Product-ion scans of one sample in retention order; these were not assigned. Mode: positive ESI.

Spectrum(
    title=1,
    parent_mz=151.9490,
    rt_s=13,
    ms2={68.9835: 50, 82.0149: 10, 86.9935: 100, 87.9930: 15, 88.9931: 10, 96.9887: 71, 97.9887: 16, 98.9882: 14, 100.0258: 15, 105.0033: 37, 110.0088: 55, 112.0073: 13, 124.9937: 12, 128.0181: 44}
)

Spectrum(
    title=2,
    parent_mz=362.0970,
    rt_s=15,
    ms2={185.0419: 22, 203.0525: 100, 204.0557: 2}
)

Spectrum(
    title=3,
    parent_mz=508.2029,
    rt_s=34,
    ms2={120.0807: 100, 121.0842: 10, 131.0488: 5, 149.0596: 6, 166.0860: 93, 167.0885: 11}
)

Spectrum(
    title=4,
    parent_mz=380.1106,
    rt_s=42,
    ms2={132.1019: 2, 138.0664: 14, 163.0617: 3, 181.0718: 100, 182.0726: 8, 203.0538: 68, 203.1393: 2, 219.0185: 24, 221.0639: 4, 237.0294: 32, 252.0733: 5, 255.0392: 24, 256.0424: 3, 273.0489: 18}
)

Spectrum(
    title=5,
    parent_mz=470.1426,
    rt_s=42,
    ms2={138.0665: 10, 163.0612: 3, 181.0717: 100, 182.0733: 9, 219.0189: 13, 237.0296: 14, 255.0403: 14, 273.0494: 10, 399.0835: 26, 400.0838: 5, 403.1048: 4, 405.1003: 4, 417.0936: 34, 418.0976: 5}
)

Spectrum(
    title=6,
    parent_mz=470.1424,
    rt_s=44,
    ms2={138.0658: 8, 181.0716: 100, 182.0742: 7, 219.0179: 10, 237.0300: 20, 255.0412: 13, 273.0506: 14, 374.0877: 2, 399.0821: 22, 400.0864: 5, 403.1052: 4, 405.0979: 4, 417.0947: 33, 418.0987: 7}
)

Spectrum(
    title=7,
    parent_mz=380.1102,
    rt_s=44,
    ms2={110.0711: 4, 138.0655: 19, 156.0757: 3, 163.0623: 4, 181.0714: 100, 182.0730: 6, 203.0532: 73, 204.0581: 3, 219.0181: 25, 221.0627: 4, 237.0287: 30, 252.0745: 6, 255.0406: 25, 273.0495: 16}
)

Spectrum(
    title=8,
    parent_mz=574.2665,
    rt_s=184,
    ms2={123.0440: 22, 127.0383: 100, 139.0385: 65, 163.0393: 64, 233.0438: 21, 247.0599: 53, 257.0442: 22, 259.0583: 22, 271.0603: 52, 275.0561: 46, 283.0603: 31, 287.0539: 74, 301.0711: 24, 409.0929: 40}
)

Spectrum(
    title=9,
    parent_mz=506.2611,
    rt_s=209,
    ms2={72.0830: 6, 120.0819: 27, 147.0449: 5, 155.1205: 4, 163.0386: 5, 177.1001: 7, 200.1378: 11, 203.1017: 100, 204.1046: 12, 205.0970: 19, 228.1297: 4}
)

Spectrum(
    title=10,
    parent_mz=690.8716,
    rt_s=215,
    ms2={115.0846: 3, 171.0756: 4, 231.0692: 3, 241.0780: 3, 258.1117: 3, 268.0884: 3, 286.1021: 3, 363.2328: 5, 396.1492: 4, 414.1616: 4, 569.3419: 3, 620.3340: 3, 633.8371: 5, 690.8720: 100}
)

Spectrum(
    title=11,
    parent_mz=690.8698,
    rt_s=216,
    ms2={70.0673: 5, 112.0875: 3, 115.0843: 4, 136.0775: 4, 147.0460: 9, 197.1333: 5, 199.0690: 5, 384.2755: 3, 403.1589: 8, 498.3058: 4, 633.8315: 8, 690.8723: 100}
)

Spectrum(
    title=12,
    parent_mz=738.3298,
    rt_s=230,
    ms2={259.0562: 12, 271.0605: 12, 287.0555: 32, 299.0560: 83, 300.0578: 11, 314.0977: 22, 407.0748: 14, 425.0873: 100, 426.0909: 17, 437.0867: 12, 451.1013: 32, 452.1121: 9, 559.1253: 15, 577.1334: 18}
)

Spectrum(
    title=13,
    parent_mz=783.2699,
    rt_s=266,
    ms2={97.0296: 3, 145.0494: 5, 167.0337: 4, 175.0395: 11, 207.0650: 100, 208.0678: 12, 513.1650: 4}
)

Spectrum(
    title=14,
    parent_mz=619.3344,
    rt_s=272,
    ms2={269.9366: 4, 289.9427: 6, 331.9520: 10, 351.9574: 7, 393.9701: 23, 413.9757: 13, 415.9720: 13, 455.9852: 20, 457.9839: 5, 475.9927: 18, 477.9886: 38, 540.0053: 100, 541.0054: 8, 558.0151: 35}
)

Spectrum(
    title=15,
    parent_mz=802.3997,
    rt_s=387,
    ms2={122.0591: 9, 140.0695: 8, 152.0701: 19, 188.0909: 9, 294.0735: 7, 337.2740: 82, 338.2785: 18, 538.2941: 18, 556.3030: 100, 557.3074: 31, 586.3156: 18, 587.3191: 6, 604.3259: 13, 766.3761: 7}
)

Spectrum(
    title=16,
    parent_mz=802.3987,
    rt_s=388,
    ms2={122.0592: 7, 140.0689: 6, 152.0713: 21, 220.0353: 10, 294.0766: 6, 337.2743: 90, 338.2774: 24, 478.2960: 6, 538.2910: 17, 556.3020: 100, 557.3058: 31, 586.3126: 16, 587.3120: 6, 802.3965: 7}
)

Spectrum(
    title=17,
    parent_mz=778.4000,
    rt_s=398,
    ms2={140.0700: 9, 152.0695: 22, 188.0919: 6, 220.0366: 8, 294.0736: 8, 313.2731: 100, 314.2770: 28, 315.2805: 6, 514.2909: 19, 532.3021: 97, 533.3082: 29, 562.3143: 17, 580.3202: 9, 778.3984: 11}
)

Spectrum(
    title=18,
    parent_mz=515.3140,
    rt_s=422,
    ms2={86.0983: 6, 104.1072: 48, 146.9815: 19, 162.9460: 5, 184.0741: 4, 212.0508: 4, 240.1028: 5, 313.2739: 23, 316.9521: 4, 415.2224: 5, 459.2477: 100, 460.2509: 12, 478.3299: 11, 515.3142: 7}
)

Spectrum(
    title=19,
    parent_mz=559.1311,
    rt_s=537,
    ms2={223.0605: 5, 365.1056: 6, 559.1298: 100}
)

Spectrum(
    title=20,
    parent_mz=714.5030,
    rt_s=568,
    ms2={145.0999: 5, 239.2352: 11, 261.2191: 5, 304.2656: 5, 313.2690: 4, 317.2485: 9, 573.4894: 100, 574.4918: 47, 575.4991: 12, 597.4108: 55, 598.4289: 13, 599.4188: 6}
)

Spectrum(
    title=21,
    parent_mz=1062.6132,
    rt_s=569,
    ms2={152.0698: 6, 220.0369: 15, 250.0474: 6, 430.1114: 4, 448.1201: 4, 466.1297: 7, 597.4883: 100, 598.4901: 44, 599.4946: 9, 816.5168: 16, 817.5197: 10, 846.5278: 3, 1026.5936: 4, 1062.6121: 8}
)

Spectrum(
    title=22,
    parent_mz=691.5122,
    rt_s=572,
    ms2={184.0727: 4, 339.2900: 2, 341.2346: 2, 353.2307: 5, 354.2377: 1, 409.2579: 4, 437.2090: 1, 505.3552: 1, 688.4765: 2, 689.5040: 7, 691.5115: 100}
)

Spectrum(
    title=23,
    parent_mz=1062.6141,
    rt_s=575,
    ms2={152.0712: 5, 220.0375: 19, 448.1205: 4, 466.1318: 13, 597.4855: 100, 598.4902: 55, 599.4900: 10, 816.5151: 13, 817.5189: 9, 1062.6049: 7}
)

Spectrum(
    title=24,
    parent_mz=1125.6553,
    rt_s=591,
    ms2={599.4932: 4, 1125.6570: 100}
)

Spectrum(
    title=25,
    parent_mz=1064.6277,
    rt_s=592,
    ms2={152.0701: 4, 220.0365: 16, 250.0482: 5, 263.2362: 3, 268.0572: 3, 448.1209: 4, 466.1317: 7, 599.5039: 100, 600.5064: 43, 601.5105: 8, 818.5351: 18, 819.5344: 10, 848.5469: 3, 1064.6251: 6}
)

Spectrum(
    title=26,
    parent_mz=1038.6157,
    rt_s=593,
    ms2={152.0684: 4, 220.0364: 14, 250.0492: 4, 448.1195: 4, 466.1328: 6, 573.4885: 100, 574.4899: 38, 575.4913: 9, 792.5168: 17, 793.5200: 9, 794.5225: 2, 822.5208: 3, 1002.5928: 3, 1038.6090: 7}
)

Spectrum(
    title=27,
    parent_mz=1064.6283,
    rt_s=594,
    ms2={152.0696: 4, 220.0367: 14, 250.0473: 4, 430.1111: 3, 448.1212: 4, 466.1321: 8, 599.5035: 100, 600.5068: 45, 601.5113: 8, 818.5327: 19, 819.5360: 9, 848.5453: 4, 1046.6178: 3, 1064.6287: 7}
)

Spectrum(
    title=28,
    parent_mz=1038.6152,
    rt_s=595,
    ms2={152.0708: 5, 220.0364: 15, 250.0496: 4, 268.0596: 4, 350.1444: 3, 430.1080: 3, 448.1234: 4, 466.1312: 8, 573.4876: 100, 574.4921: 43, 575.4922: 7, 792.5186: 21, 793.5214: 7, 1038.6085: 6}
)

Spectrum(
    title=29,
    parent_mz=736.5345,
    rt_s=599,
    ms2={482.3075: 1, 736.5333: 100}
)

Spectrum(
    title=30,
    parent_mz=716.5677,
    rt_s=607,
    ms2={247.2437: 7, 262.2551: 29, 264.2660: 13, 272.2531: 12, 273.2567: 6, 282.2763: 14, 306.2810: 8, 516.4750: 6, 536.5003: 100, 537.5078: 41, 538.5145: 16, 554.5159: 32, 555.5175: 15, 575.4989: 6}
)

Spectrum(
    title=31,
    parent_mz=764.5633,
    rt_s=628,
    ms2={184.0734: 2, 482.3057: 1, 764.5645: 100}
)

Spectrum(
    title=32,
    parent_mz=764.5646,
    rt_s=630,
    ms2={184.0719: 8, 764.5645: 100}
)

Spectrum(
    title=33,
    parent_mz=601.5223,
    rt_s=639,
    ms2={93.0701: 5, 97.1001: 4, 121.1022: 5, 135.1158: 5, 263.2347: 5, 319.2297: 6, 365.1026: 4, 601.5253: 100}
)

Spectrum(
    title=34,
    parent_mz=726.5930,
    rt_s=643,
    ms2={184.0726: 3, 250.2501: 4, 262.2532: 100, 263.2545: 20, 280.2635: 19, 281.2715: 3, 284.2938: 5, 529.5240: 5, 530.5292: 6, 546.5245: 15, 547.5284: 10, 603.5307: 3, 708.5813: 11, 709.5869: 6}
)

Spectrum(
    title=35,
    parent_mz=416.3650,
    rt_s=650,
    ms2={137.0562: 2, 150.0662: 19, 151.0753: 100, 152.0811: 17, 164.0823: 2, 177.0894: 4, 191.1052: 21, 192.1121: 2, 205.1223: 3, 416.3636: 32}
)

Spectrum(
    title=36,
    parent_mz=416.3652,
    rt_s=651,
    ms2={122.0724: 3, 123.0794: 4, 150.0669: 16, 151.0746: 100, 152.0805: 13, 164.0829: 2, 177.0907: 5, 191.1066: 15, 416.3650: 20}
)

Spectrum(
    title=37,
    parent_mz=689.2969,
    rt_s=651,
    ms2={239.2382: 6, 243.1603: 7, 265.1437: 5, 434.3378: 7, 521.3807: 100, 522.3844: 55, 523.3828: 8, 547.4734: 13, 629.4740: 6}
)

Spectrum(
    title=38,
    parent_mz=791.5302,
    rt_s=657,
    ms2={184.0743: 19, 185.0741: 2, 483.3028: 1, 511.2877: 6, 535.2875: 9, 536.2919: 3, 615.4946: 4, 616.4997: 1, 789.5595: 3, 789.6186: 2, 791.5277: 100}
)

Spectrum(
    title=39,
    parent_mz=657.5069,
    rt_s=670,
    ms2={319.2221: 5, 657.5073: 100}
)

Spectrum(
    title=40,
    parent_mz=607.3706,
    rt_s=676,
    ms2={80.9500: 24, 82.9453: 13, 439.3838: 8, 549.4136: 100, 550.4117: 31, 551.4091: 5}
)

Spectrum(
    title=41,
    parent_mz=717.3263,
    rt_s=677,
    ms2={271.1909: 3, 293.1736: 5, 299.2206: 7, 327.2570: 3, 355.2834: 4, 439.3782: 7, 440.3841: 6, 461.3587: 4, 462.3630: 3, 549.4134: 100, 550.4180: 34, 551.4248: 5, 573.4880: 11, 574.4900: 4}
)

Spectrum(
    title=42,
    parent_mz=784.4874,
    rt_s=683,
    ms2={167.9797: 8, 184.0712: 4, 185.9925: 4, 325.2088: 5, 439.2221: 12, 461.2103: 3, 504.2502: 9, 784.4888: 100}
)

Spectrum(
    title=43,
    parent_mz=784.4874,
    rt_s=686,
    ms2={167.9775: 3, 184.0707: 5, 185.9899: 4, 325.2114: 11, 439.2238: 8, 440.2334: 4, 461.2135: 2, 504.2446: 8, 505.2514: 3, 561.4477: 5, 741.4545: 4, 780.5773: 3, 781.5713: 3, 784.4883: 100}
)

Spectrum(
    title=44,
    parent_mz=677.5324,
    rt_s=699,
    ms2={293.2095: 4, 321.2479: 4, 420.2817: 6, 587.4630: 13, 606.5341: 5, 613.4808: 8, 675.5154: 100, 677.5278: 71}
)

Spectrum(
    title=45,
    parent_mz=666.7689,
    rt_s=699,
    ms2={651.7684: 6, 666.7676: 100}
)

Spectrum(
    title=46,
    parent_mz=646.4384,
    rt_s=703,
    ms2={327.2526: 3, 349.2323: 3, 355.2818: 11, 356.2872: 3, 377.2611: 5, 383.3188: 4, 405.2881: 3, 411.3527: 3, 433.3348: 3, 439.3746: 7, 461.3581: 3, 577.4424: 100, 578.4478: 33, 579.4550: 7}
)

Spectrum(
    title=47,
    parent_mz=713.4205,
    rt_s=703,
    ms2={158.9639: 4, 327.2506: 5, 355.2845: 11, 377.2675: 5, 383.3177: 5, 439.3772: 8, 440.3813: 3, 461.3531: 4, 573.4874: 11, 577.4434: 100, 578.4467: 35, 579.4489: 10}
)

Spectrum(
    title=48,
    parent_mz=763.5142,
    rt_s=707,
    ms2={101.0712: 100, 120.9658: 13, 145.9976: 5, 164.0078: 55, 439.2178: 6, 599.5072: 27, 600.5078: 13, 621.4865: 42, 622.4910: 13, 623.4884: 4, 719.4611: 21, 720.4619: 5, 721.4667: 4, 763.5047: 15}
)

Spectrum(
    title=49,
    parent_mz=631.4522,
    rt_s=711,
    ms2={90.9769: 4, 327.2543: 3, 563.4657: 100, 564.4685: 40, 565.4735: 6, 629.4733: 21}
)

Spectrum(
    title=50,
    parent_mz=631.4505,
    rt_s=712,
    ms2={90.9767: 8, 301.2093: 3, 327.2507: 3, 563.4648: 100, 564.4666: 38, 565.4723: 9, 629.4769: 15}
)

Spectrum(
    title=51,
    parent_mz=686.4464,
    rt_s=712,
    ms2={563.4613: 24, 564.4601: 6, 603.4529: 6, 629.4733: 8, 671.1176: 7, 671.4467: 8, 686.4481: 100}
)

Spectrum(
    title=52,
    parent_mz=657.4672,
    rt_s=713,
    ms2={90.9784: 5, 589.4796: 100, 590.4833: 38, 591.4819: 10, 603.4509: 4, 655.4911: 7}
)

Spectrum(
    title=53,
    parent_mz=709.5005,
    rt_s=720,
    ms2={90.9781: 3, 325.2112: 2, 367.1482: 2, 641.5125: 100, 642.5146: 39, 643.5195: 10, 705.8052: 4, 706.1285: 3, 706.4593: 3, 707.4621: 3}
)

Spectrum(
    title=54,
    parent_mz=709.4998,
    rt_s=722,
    ms2={90.9783: 4, 327.2263: 2, 641.5108: 100, 642.5156: 52, 643.5192: 11, 705.7986: 2, 706.1316: 5, 706.4634: 5}
)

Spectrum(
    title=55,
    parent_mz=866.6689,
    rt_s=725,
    ms2={863.4932: 3, 866.6690: 100}
)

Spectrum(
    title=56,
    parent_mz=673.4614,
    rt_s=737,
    ms2={183.1697: 2, 383.3163: 12, 384.3190: 3, 405.2973: 6, 406.2999: 3, 411.3467: 3, 439.3788: 6, 461.3632: 3, 605.4754: 100, 606.4770: 41, 607.4820: 8, 608.4800: 3}
)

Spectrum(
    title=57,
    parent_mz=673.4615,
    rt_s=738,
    ms2={90.9779: 2, 183.1726: 4, 383.3162: 12, 384.3181: 4, 405.2978: 8, 439.3766: 7, 440.3818: 2, 461.3590: 7, 605.4752: 100, 606.4783: 39, 607.4839: 5}
)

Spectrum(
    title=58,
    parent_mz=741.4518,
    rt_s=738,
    ms2={383.3208: 5, 405.2935: 13, 439.3715: 6, 599.5048: 34, 600.5076: 9, 601.5158: 5, 605.4750: 100, 606.4754: 34}
)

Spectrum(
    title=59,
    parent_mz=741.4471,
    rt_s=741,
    ms2={123.1161: 3, 158.9636: 3, 183.1743: 4, 383.3161: 11, 405.2988: 10, 439.3754: 7, 440.3804: 3, 461.3610: 7, 599.5029: 30, 600.5091: 12, 605.4752: 100, 606.4792: 43, 607.4872: 8, 739.4293: 7}
)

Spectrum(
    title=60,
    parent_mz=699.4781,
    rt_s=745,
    ms2={493.4149: 4, 515.4086: 8, 629.5183: 4, 631.4889: 100, 632.4937: 37, 633.4955: 15}
)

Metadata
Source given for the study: food metagenome
Instrument: maXis
This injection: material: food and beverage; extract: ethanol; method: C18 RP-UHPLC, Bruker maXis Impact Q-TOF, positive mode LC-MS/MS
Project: Global Foodomics dataset 3500
